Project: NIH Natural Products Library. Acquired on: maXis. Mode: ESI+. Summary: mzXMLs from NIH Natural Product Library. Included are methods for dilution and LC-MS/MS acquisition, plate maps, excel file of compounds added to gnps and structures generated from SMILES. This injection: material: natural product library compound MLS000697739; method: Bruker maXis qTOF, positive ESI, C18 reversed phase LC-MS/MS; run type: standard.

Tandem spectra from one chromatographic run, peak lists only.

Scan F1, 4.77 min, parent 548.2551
{[533.618,336] [451.178,321] [423.155,344] [389.008,275] [360.128,282] [351.134,313] [344.872,313] [333.129,275] [322.080,275] [321.086,420] [303.103,366] [302.104,344] [301.924,305] [301.762,298] [301.092,382] [296.951,282] [251.182,336] [250.176,1000] [249.152,267] [233.905,282] [218.918,313] [176.070,267] [174.127,649] [172.112,328] [154.063,405] [133.104,282] [108.082,275] [102.066,374]}

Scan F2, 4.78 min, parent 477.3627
{[462.216,112] [419.071,51] [378.850,89] [360.884,61] [330.174,100] [319.837,16] [319.143,68] [318.987,77] [311.215,63] [293.030,75] [281.074,70] [274.888,93] [265.999,35] [265.114,117] [264.078,40] [257.946,63] [252.186,196] [251.182,287] [250.231,44] [250.178,1000] [241.032,89] [181.107,79] [155.927,79] [125.976,28]}

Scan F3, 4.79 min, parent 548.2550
{[511.139,178] [490.328,190] [444.201,287] [423.168,207] [391.135,190] [362.148,287] [361.126,253] [342.021,299] [332.968,184] [332.122,178] [321.865,224] [318.117,247] [303.888,253] [302.108,270] [301.091,253] [287.088,184] [268.091,207] [260.095,224] [251.192,333] [250.175,345] [241.929,247] [199.900,281] [199.023,305] [174.122,1000] [172.107,213] [133.972,293] [121.062,299] [95.016,253]}

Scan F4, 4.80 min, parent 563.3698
{[561.329,622] [561.093,849] [520.341,736] [513.820,981] [507.317,547] [495.272,604] [489.333,868] [461.156,509] [425.132,886] [412.877,717] [400.384,604] [399.242,943] [390.270,679] [376.823,717] [372.842,566] [371.226,679] [344.237,962] [339.398,509] [332.903,886] [288.162,642] [278.839,1000] [250.184,528] [249.146,622] [226.950,755] [212.920,660] [207.103,736] [178.064,943] [102.071,1000]}

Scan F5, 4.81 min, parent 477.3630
{[475.281,70] [353.010,146] [344.872,142] [328.217,79] [327.964,64] [303.105,88] [293.917,109] [275.110,115] [267.120,97] [265.169,15] [251.176,130] [250.178,1000] [245.147,161] [235.066,112] [226.938,115] [222.903,106] [209.181,146] [186.847,130] [124.996,94] [116.904,112] [114.918,115]}

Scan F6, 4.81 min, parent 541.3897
{[539.381,352] [476.848,759] [463.158,389] [408.839,815] [395.476,1000] [391.017,426] [385.476,871] [384.905,778] [362.762,871] [340.947,370] [338.874,463] [338.035,648] [331.169,722] [311.267,537] [251.189,611] [240.921,537] [233.175,685] [229.934,407] [228.073,593] [199.874,815] [196.052,871] [175.986,611] [175.135,796] [157.114,759] [151.083,871] [135.043,463] [126.055,611] [117.094,852]}

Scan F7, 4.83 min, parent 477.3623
{[475.333,109] [441.977,103] [369.177,95] [340.014,92] [315.994,103] [305.167,86] [302.101,89] [272.160,83] [270.930,77] [262.019,34] [252.006,43] [251.180,433] [250.940,72] [250.221,92] [250.177,1000] [247.096,146] [243.092,97] [232.926,43] [225.119,106] [212.102,126] [183.923,146] [182.839,117] [182.095,169] [132.105,32] [132.080,95] [108.984,146]}

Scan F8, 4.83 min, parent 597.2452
{[597.243,509] [580.229,414] [497.281,345] [489.222,284] [426.146,388] [425.117,345] [406.131,345] [399.146,336] [397.161,336] [397.115,811] [379.111,914] [365.089,276] [364.075,552] [349.081,595] [348.095,638] [347.093,284] [346.841,345] [346.067,396] [323.056,371] [275.896,422] [249.114,371] [222.906,379] [175.134,371] [174.989,302] [174.130,1000] [172.114,483] [162.019,319] [118.884,345]}

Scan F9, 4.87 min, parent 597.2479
{[579.252,163] [497.129,149] [469.156,208] [434.830,166] [416.103,177] [407.119,183] [400.121,156] [398.138,284] [397.126,381] [380.111,384] [379.419,145] [379.115,387] [370.897,204] [367.012,173] [350.104,183] [349.103,256] [348.093,626] [347.698,149] [340.848,156] [317.122,177] [300.854,183] [273.919,183] [267.837,163] [231.104,163] [222.107,204] [174.128,1000] [174.092,149] [155.100,149]}

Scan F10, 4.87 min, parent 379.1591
{[351.136,98] [333.128,132] [331.224,90] [324.101,77] [307.103,84] [304.116,132] [303.115,71] [303.074,103] [302.109,147] [300.101,109] [287.068,88] [275.076,98] [272.094,98] [251.123,75] [250.135,172] [235.097,96] [224.013,119] [208.842,69] [170.061,79] [135.108,75] [135.032,117] [134.048,105] [134.030,88] [133.029,1000] [124.887,92] [117.972,73] [106.033,75] [105.036,102]}

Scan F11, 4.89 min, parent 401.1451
{[401.149,1000] [374.131,141] [365.089,277] [363.148,197] [363.035,108] [356.429,150] [342.271,174] [306.939,216] [291.071,89] [290.040,131] [285.082,122] [272.876,174] [256.063,423] [256.009,122] [251.136,174] [250.124,544] [236.141,272] [235.090,207] [235.051,141] [228.927,174] [219.083,221] [208.063,178] [182.901,202] [160.125,146] [133.027,207] [121.961,85] [107.085,193] [105.029,239]}

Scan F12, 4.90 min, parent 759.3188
{[580.776,13] [420.189,13] [420.150,15] [419.157,24] [403.158,35] [402.150,306] [401.149,1000] [400.959,14] [400.177,12] [400.126,19] [384.055,13] [382.169,25] [381.210,14] [381.167,82] [367.443,14] [349.403,13] [338.189,12] [325.105,18] [315.163,13] [297.885,12] [294.067,17] [275.030,12] [268.133,19] [250.126,33] [249.080,14] [168.820,13] [134.036,29] [133.029,135]}

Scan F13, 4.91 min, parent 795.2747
{[750.952,234] [698.270,279] [583.003,227] [567.765,221] [429.492,234] [419.121,260] [418.128,286] [417.130,1000] [416.362,273] [414.265,221] [403.152,325] [402.154,240] [401.154,383] [398.149,299] [389.087,305] [382.185,305] [382.154,234] [381.162,331] [354.088,312] [344.115,279] [319.147,266] [292.223,214] [281.261,351] [268.965,351] [151.023,234] [149.094,299] [133.979,240] [124.103,292]}

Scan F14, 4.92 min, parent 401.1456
{[398.157,409] [357.162,292] [351.243,299] [351.158,438] [350.174,380] [324.101,292] [320.948,409] [307.083,307] [276.035,394] [275.949,380] [256.060,343] [254.026,321] [250.122,1000] [250.057,372] [245.852,329] [245.113,343] [235.096,365] [217.078,453] [217.040,307] [208.071,540] [188.996,358] [180.086,372] [174.129,329] [154.029,321] [138.848,314] [133.029,694] [110.047,321] [105.027,380]}

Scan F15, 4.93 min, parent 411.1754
{[411.174,674] [403.100,442] [391.095,474] [374.123,463] [342.105,474] [325.123,537] [313.103,537] [283.029,432] [273.086,463] [255.071,474] [251.126,442] [230.079,516] [228.025,463] [223.134,442] [218.118,432] [215.109,484] [212.084,463] [209.026,453] [202.098,453] [202.048,453] [177.088,642] [174.069,505] [151.076,505] [133.031,1000] [127.033,526] [122.983,495] [108.066,621] [106.035,547]}

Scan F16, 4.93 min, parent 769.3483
{[767.480,33] [429.202,36] [413.184,128] [412.179,205] [411.181,712] [408.158,33] [401.148,76] [399.176,68] [398.128,33] [397.656,33] [390.191,34] [389.189,45] [383.178,102] [382.172,194] [381.168,1000] [355.111,49] [341.129,51] [340.124,66] [325.101,49] [324.230,38] [289.945,43] [281.224,41] [257.119,42] [162.072,39] [157.866,34] [133.033,37] [129.171,33] [110.946,32]}

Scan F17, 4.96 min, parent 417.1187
{[401.112,278] [389.154,256] [387.138,250] [343.100,250] [319.065,311] [314.129,272] [307.071,261] [304.083,467] [303.107,456] [286.044,267] [272.026,272] [268.097,311] [250.119,822] [248.060,250] [238.985,278] [214.955,278] [214.011,250] [203.975,294] [195.050,311] [189.095,250] [167.978,294] [160.087,272] [135.087,278] [134.034,278] [133.029,1000] [132.969,406] [123.045,244] [113.059,267]}

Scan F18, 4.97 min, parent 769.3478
{[579.774,29] [429.195,36] [417.102,26] [413.178,51] [412.181,286] [411.180,966] [407.653,22] [407.149,79] [399.176,24] [398.653,30] [398.146,80] [390.197,24] [384.174,30] [383.175,82] [382.171,187] [381.168,1000] [370.139,32] [355.117,67] [340.134,48] [333.949,22] [325.105,34] [310.122,54] [290.032,21] [289.054,22] [207.104,40] [194.828,23] [169.841,22] [153.067,23]}

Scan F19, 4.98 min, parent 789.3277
{[727.248,14] [720.961,14] [429.179,15] [420.171,19] [413.185,15] [411.182,52] [404.149,31] [403.156,102] [402.153,283] [401.149,1000] [401.079,15] [400.969,18] [399.007,16] [395.746,16] [382.987,14] [363.942,15] [357.181,16] [346.997,15] [345.804,16] [275.116,15] [253.902,17] [250.120,19] [220.949,15] [206.007,16] [203.109,15] [190.084,14] [180.094,18] [151.071,15]}

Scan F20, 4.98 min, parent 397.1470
{[391.135,140] [386.093,108] [367.130,103] [366.913,110] [353.101,108] [342.113,128] [331.108,119] [308.042,105] [290.026,105] [287.136,108] [276.061,105] [272.025,192] [253.066,103] [250.124,284] [247.050,133] [235.109,101] [228.030,162] [208.075,103] [193.129,103] [181.043,117] [168.100,105] [158.014,103] [151.086,110] [149.038,117] [134.050,101] [134.032,201] [133.029,1000] [105.046,146]}

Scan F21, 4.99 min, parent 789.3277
{[727.013,18] [421.144,20] [411.174,101] [407.794,23] [403.154,52] [402.154,222] [401.273,20] [401.149,1000] [399.819,27] [399.731,23] [391.761,24] [379.327,20] [376.680,19] [364.094,19] [358.167,19] [357.945,24] [357.666,20] [309.763,22] [276.882,31] [272.019,18] [256.061,23] [250.120,18] [250.089,20] [234.054,19] [223.102,21] [203.058,19] [175.121,19] [157.030,20]}

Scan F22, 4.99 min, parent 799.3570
{[725.039,77] [651.628,96] [602.248,103] [582.936,74] [571.042,72] [477.962,77] [457.994,107] [457.057,68] [439.249,92] [424.164,75] [424.119,70] [417.127,74] [414.910,83] [414.178,70] [413.165,72] [412.182,140] [411.229,85] [411.181,1000] [409.129,68] [396.162,92] [381.180,68] [356.121,75] [342.106,83] [311.134,81] [297.168,72] [280.964,90] [271.117,68] [156.952,90]}

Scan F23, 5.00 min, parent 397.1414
{[352.379,37] [343.108,331] [340.238,279] [333.986,250] [331.206,191] [315.160,287] [306.901,140] [290.043,257] [273.014,302] [268.136,228] [250.134,294] [220.071,243] [208.078,294] [193.907,353] [180.081,302] [164.070,213] [142.931,309] [134.027,331] [133.107,110] [133.029,1000] [132.048,198] [119.047,279] [105.087,169] [105.036,427]}

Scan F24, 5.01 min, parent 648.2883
{[645.248,234] [531.763,189] [482.048,217] [438.986,234] [422.199,206] [412.203,257] [411.188,194] [411.172,234] [399.178,183] [383.174,200] [383.162,206] [382.174,297] [381.357,274] [381.171,1000] [379.214,189] [369.082,194] [352.147,229] [345.179,189] [340.130,229] [301.171,194] [291.116,234] [290.118,183] [271.891,257] [255.084,171] [235.127,251] [217.085,217] [146.077,206] [144.073,263]}

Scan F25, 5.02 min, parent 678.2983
{[673.642,238] [653.245,209] [617.000,155] [597.646,151] [565.364,155] [550.700,209] [472.015,121] [414.181,175] [413.205,180] [413.177,165] [412.184,214] [411.180,1000] [401.141,243] [392.940,165] [382.166,170] [381.178,189] [372.128,146] [370.149,151] [369.973,165] [364.877,194] [356.151,165] [334.969,155] [333.993,151] [328.019,209] [321.120,175] [314.658,209] [173.070,160] [107.967,165]}

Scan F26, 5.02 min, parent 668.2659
{[666.463,695] [665.867,409] [665.445,609] [665.433,505] [619.122,295] [521.900,276] [516.305,371] [499.125,467] [495.995,362] [472.794,390] [442.957,362] [402.149,781] [401.152,1000] [382.855,324] [382.154,276] [379.121,400] [375.152,362] [334.787,305] [329.170,381] [256.061,305] [251.120,409] [226.947,276] [207.257,619] [199.006,438] [174.132,343] [136.913,295] [124.078,562] [107.973,286]}

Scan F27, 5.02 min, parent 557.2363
{[555.251,370] [550.812,240] [498.125,260] [451.826,450] [439.833,290] [355.181,50] [345.127,290] [335.049,450] [325.170,360] [322.134,440] [298.119,200] [293.136,410] [292.190,380] [291.819,580] [291.124,300] [290.203,380] [290.116,1000] [287.109,380] [287.082,100] [275.163,320] [256.880,110] [235.167,50] [209.110,450] [207.103,460] [170.085,330] [156.952,140] [119.051,350]}

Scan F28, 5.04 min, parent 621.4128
{[621.421,1000] [619.692,37] [611.692,38] [592.713,35] [563.836,29] [561.051,30] [555.826,29] [487.319,33] [455.192,31] [441.124,45] [434.726,35] [433.110,38] [416.936,30] [382.679,30] [381.188,35] [343.263,36] [335.990,30] [327.189,29] [298.023,37] [267.863,35] [247.919,38] [241.908,39] [236.953,40] [221.141,35] [220.934,47] [200.979,29] [199.993,38] [140.082,39]}

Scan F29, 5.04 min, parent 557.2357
{[483.386,101] [433.255,108] [428.034,83] [419.174,132] [409.214,90] [381.147,90] [362.914,49] [346.942,108] [343.090,83] [333.045,135] [317.365,49] [293.208,108] [292.132,115] [291.121,479] [291.058,35] [290.291,49] [290.117,1000] [289.109,132] [274.803,188] [262.983,125] [222.915,118] [211.059,125] [174.129,111] [172.037,160] [147.086,153] [134.869,24] [126.024,205]}

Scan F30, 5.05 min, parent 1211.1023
{[1113.463,135] [944.996,200] [943.985,262] [929.592,124] [888.692,114] [856.091,114] [842.103,138] [827.171,107] [810.688,121] [804.680,114] [734.049,131] [706.452,131] [682.650,107] [628.986,103] [538.254,114] [459.986,128] [428.887,103] [421.095,114] [408.148,141] [401.145,131] [360.881,141] [334.852,138] [292.119,328] [291.115,404] [290.301,110] [290.118,1000] [185.828,135] [107.973,110]}

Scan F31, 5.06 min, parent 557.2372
{[555.183,148] [529.704,219] [515.676,198] [490.743,148] [450.837,181] [438.794,143] [432.816,160] [404.289,101] [402.139,177] [379.063,148] [362.808,165] [352.846,186] [351.143,114] [351.020,152] [333.223,148] [308.112,173] [306.946,127] [293.017,110] [292.095,173] [291.118,139] [290.117,1000] [289.939,101] [267.938,169] [266.857,122] [250.127,156] [173.924,143] [137.900,194] [131.023,160]}

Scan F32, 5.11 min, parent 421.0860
{[418.147,265] [381.158,282] [381.088,154] [380.079,393] [379.083,1000] [374.847,94] [364.056,256] [341.211,273] [337.059,222] [331.992,265] [322.040,256] [310.930,256] [297.068,325] [280.027,393] [233.056,248] [225.068,256] [211.097,273] [203.063,333] [199.101,359] [151.040,205] [130.864,316] [129.912,85] [127.882,350]}

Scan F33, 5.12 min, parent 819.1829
{[682.072,261] [675.083,243] [646.820,270] [645.924,288] [643.468,279] [638.767,297] [630.809,261] [620.747,243] [584.835,234] [574.695,270] [555.769,279] [537.399,252] [532.924,351] [532.768,243] [504.975,297] [465.186,288] [455.910,279] [438.059,459] [437.715,288] [435.133,252] [424.102,450] [421.094,1000] [401.153,234] [380.084,441] [379.080,423] [364.279,306] [353.949,279] [106.951,360]}

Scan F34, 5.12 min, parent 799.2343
{[761.488,394] [734.846,280] [695.968,227] [694.724,295] [683.029,242] [654.730,235] [616.786,258] [554.048,288] [421.859,174] [421.096,1000] [420.850,227] [415.826,303] [414.833,333] [402.155,303] [401.142,227] [381.111,235] [379.086,644] [351.139,288] [343.425,250] [330.948,333] [324.194,265] [289.904,280] [282.808,356] [250.183,386] [192.949,462] [165.056,424] [123.945,303] [105.095,205]}

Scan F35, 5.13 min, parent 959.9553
{[957.981,191] [953.689,237] [826.694,191] [820.645,211] [810.471,178] [772.290,204] [708.775,191] [696.714,276] [567.086,237] [491.180,230] [490.190,1000] [489.777,184] [486.470,217] [484.931,230] [453.859,276] [452.122,217] [418.876,224] [405.974,342] [402.154,237] [401.153,290] [366.288,224] [360.872,243] [355.670,250] [308.856,250] [279.122,257] [275.053,290] [164.933,191] [134.002,250]}

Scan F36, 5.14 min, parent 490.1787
{[490.185,1000] [444.696,103] [435.145,175] [435.114,127] [434.124,306] [424.811,147] [409.177,155] [402.146,155] [397.117,187] [394.100,119] [351.150,119] [349.120,139] [320.260,143] [292.959,187] [283.103,151] [231.091,290] [221.061,234] [217.072,143] [216.932,167] [214.124,151] [207.068,139] [187.198,194] [183.114,139] [161.999,131] [154.090,127] [153.027,194] [151.079,143] [130.073,218]}

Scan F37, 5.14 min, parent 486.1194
{[480.144,453] [450.279,641] [439.519,531] [434.137,766] [418.652,703] [414.144,531] [406.079,594] [401.141,719] [396.078,984] [381.076,469] [365.138,703] [364.124,922] [357.086,625] [350.915,438] [336.051,703] [318.038,422] [303.254,656] [294.031,516] [279.980,688] [268.012,734] [227.028,594] [217.254,969] [208.069,547] [204.043,516] [193.084,562] [176.075,609] [171.062,750] [151.079,1000]}

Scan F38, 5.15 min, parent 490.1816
{[490.185,1000] [488.175,96] [471.137,96] [469.120,96] [468.109,86] [464.143,84] [454.512,88] [451.877,86] [450.068,84] [435.127,119] [434.118,174] [392.123,169] [343.096,84] [342.072,82] [338.075,102] [324.051,111] [323.086,82] [318.043,103] [310.183,105] [261.014,86] [240.242,126] [237.085,82] [152.082,228] [151.078,500] [145.022,98] [128.863,82] [108.060,86] [107.046,96]}

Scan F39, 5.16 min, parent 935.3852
{[782.746,18] [491.186,24] [490.190,49] [471.203,33] [470.203,52] [469.206,259] [468.205,852] [413.145,122] [412.141,350] [405.497,22] [393.176,18] [380.120,24] [337.108,26] [301.116,39] [289.090,19] [288.095,38] [276.087,27] [261.114,38] [245.054,24] [208.094,25] [189.055,18] [180.102,38] [167.073,38] [152.078,124] [151.076,1000] [150.997,18] [137.060,99] [110.915,19]}

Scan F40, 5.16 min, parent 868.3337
{[655.092,59] [614.628,99] [595.681,58] [567.177,63] [531.101,68] [494.989,64] [491.191,182] [490.184,1000] [490.020,89] [489.421,64] [487.169,74] [479.185,76] [469.205,74] [424.811,59] [415.968,68] [405.238,56] [404.280,59] [402.156,281] [401.152,360] [373.080,59] [363.160,69] [359.218,64] [305.041,74] [302.956,59] [295.341,74] [251.129,64] [235.946,76] [135.010,56]}

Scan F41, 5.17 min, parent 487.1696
{[468.108,43] [460.173,34] [450.105,66] [412.135,52] [406.096,53] [356.081,51] [336.043,71] [335.741,39] [335.078,42] [328.076,33] [327.042,32] [322.101,42] [303.098,31] [283.011,42] [268.087,33] [257.090,35] [254.029,40] [253.300,33] [253.069,38] [240.057,38] [216.054,38] [189.048,38] [176.070,31] [152.080,122] [151.076,1000] [135.043,32] [125.091,39] [107.048,40]}

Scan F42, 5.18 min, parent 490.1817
{[490.186,1000] [487.702,45] [487.674,61] [475.144,51] [469.110,90] [450.092,53] [434.124,110] [419.088,44] [357.090,56] [354.721,59] [345.068,48] [337.038,49] [330.051,43] [319.031,50] [318.034,87] [317.939,49] [301.060,44] [282.106,46] [279.020,86] [263.076,56] [262.015,51] [250.832,47] [234.877,57] [216.058,77] [211.028,44] [152.082,195] [151.077,756] [136.044,43]}

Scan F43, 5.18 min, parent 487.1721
{[487.172,51] [469.204,46] [469.118,51] [468.092,38] [440.029,39] [430.070,36] [427.116,37] [392.103,50] [374.101,54] [373.092,38] [336.047,56] [335.063,38] [318.026,103] [300.020,84] [293.078,36] [291.082,38] [261.008,38] [252.055,36] [231.089,43] [182.180,40] [168.069,65] [152.078,64] [151.076,1000] [151.051,36] [136.049,56] [135.044,56] [133.024,38] [107.859,37]}

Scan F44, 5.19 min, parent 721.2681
{[507.142,65] [506.133,66] [489.662,51] [489.186,62] [488.683,120] [488.185,434] [487.675,502] [487.232,79] [487.176,1000] [486.299,55] [476.092,71] [459.161,68] [459.132,73] [437.203,49] [396.399,54] [393.137,48] [384.082,56] [335.099,48] [331.122,56] [310.088,54] [300.017,80] [250.158,52] [250.070,53] [220.955,52] [176.073,52] [173.796,58] [151.076,658] [136.053,53]}

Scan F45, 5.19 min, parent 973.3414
{[738.644,75] [738.277,140] [737.466,72] [736.931,72] [568.158,85] [551.260,140] [524.139,91] [508.180,182] [508.149,114] [507.162,625] [506.160,1000] [505.297,98] [505.145,52] [503.286,104] [498.337,104] [491.192,91] [490.187,121] [487.701,130] [487.182,124] [482.218,130] [473.300,62] [470.209,91] [468.200,85] [443.149,130] [438.810,81] [337.172,91] [296.070,137] [151.078,225]}

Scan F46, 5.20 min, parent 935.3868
{[490.186,20] [471.215,31] [470.209,121] [469.202,284] [468.204,950] [413.142,94] [412.139,351] [337.103,21] [305.970,18] [301.110,29] [289.097,20] [288.088,22] [274.072,30] [261.115,37] [245.053,37] [208.098,21] [205.052,37] [180.103,28] [167.071,31] [156.083,18] [153.079,24] [152.079,104] [151.076,1000] [150.815,27] [138.068,23] [137.061,121] [136.050,25] [135.043,53]}

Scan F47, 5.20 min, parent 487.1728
{[477.125,80] [468.095,75] [462.130,62] [451.999,68] [434.118,131] [417.126,84] [412.146,73] [396.094,61] [374.093,128] [354.071,64] [333.066,62] [321.031,73] [300.024,93] [268.045,60] [259.104,59] [235.017,66] [231.086,66] [217.062,61] [216.061,98] [191.000,116] [165.091,61] [153.081,70] [152.080,203] [151.077,1000] [148.075,61] [137.060,71] [136.054,68] [107.048,60]}

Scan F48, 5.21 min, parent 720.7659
{[674.179,183] [628.921,117] [506.143,120] [496.136,117] [493.184,141] [492.199,114] [491.178,129] [490.185,369] [489.663,156] [488.179,336] [487.672,1000] [487.175,766] [480.152,159] [468.191,117] [465.658,135] [460.139,141] [412.142,111] [404.945,111] [374.108,126] [257.084,171] [254.175,147] [249.108,144] [248.060,138] [229.844,126] [152.076,123] [151.075,360] [150.073,120] [137.058,198]}

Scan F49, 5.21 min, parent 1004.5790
{[935.900,62] [861.515,61] [743.087,65] [643.070,93] [624.124,82] [613.928,64] [542.130,64] [539.402,62] [538.404,192] [537.395,378] [536.207,65] [492.193,83] [491.245,70] [491.188,205] [490.184,1000] [462.768,92] [434.120,119] [432.757,83] [401.201,67] [390.808,67] [380.715,70] [368.726,61] [351.815,82] [270.848,72] [251.100,67] [179.227,67] [176.136,82] [152.081,75]}

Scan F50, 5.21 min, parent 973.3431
{[930.963,123] [907.880,168] [890.959,116] [810.025,123] [800.897,130] [780.103,154] [687.656,147] [633.276,106] [632.830,185] [556.130,158] [524.212,144] [508.901,134] [508.162,130] [507.159,301] [506.161,1000] [505.651,151] [505.244,147] [491.181,236] [490.188,394] [440.835,116] [423.242,199] [396.257,171] [391.194,123] [390.293,161] [308.947,140] [199.062,110] [175.039,127] [133.990,188]}

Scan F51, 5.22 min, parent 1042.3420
{[919.515,252] [886.124,219] [790.448,232] [668.115,205] [619.137,245] [576.883,278] [574.233,238] [573.170,219] [570.177,238] [569.150,219] [552.176,298] [518.880,245] [513.175,205] [499.133,271] [492.204,258] [491.178,311] [490.284,444] [490.181,1000] [433.814,212] [422.837,278] [421.185,238] [401.149,212] [400.926,258] [352.909,219] [305.066,199] [192.007,265] [122.056,212] [107.964,258]}
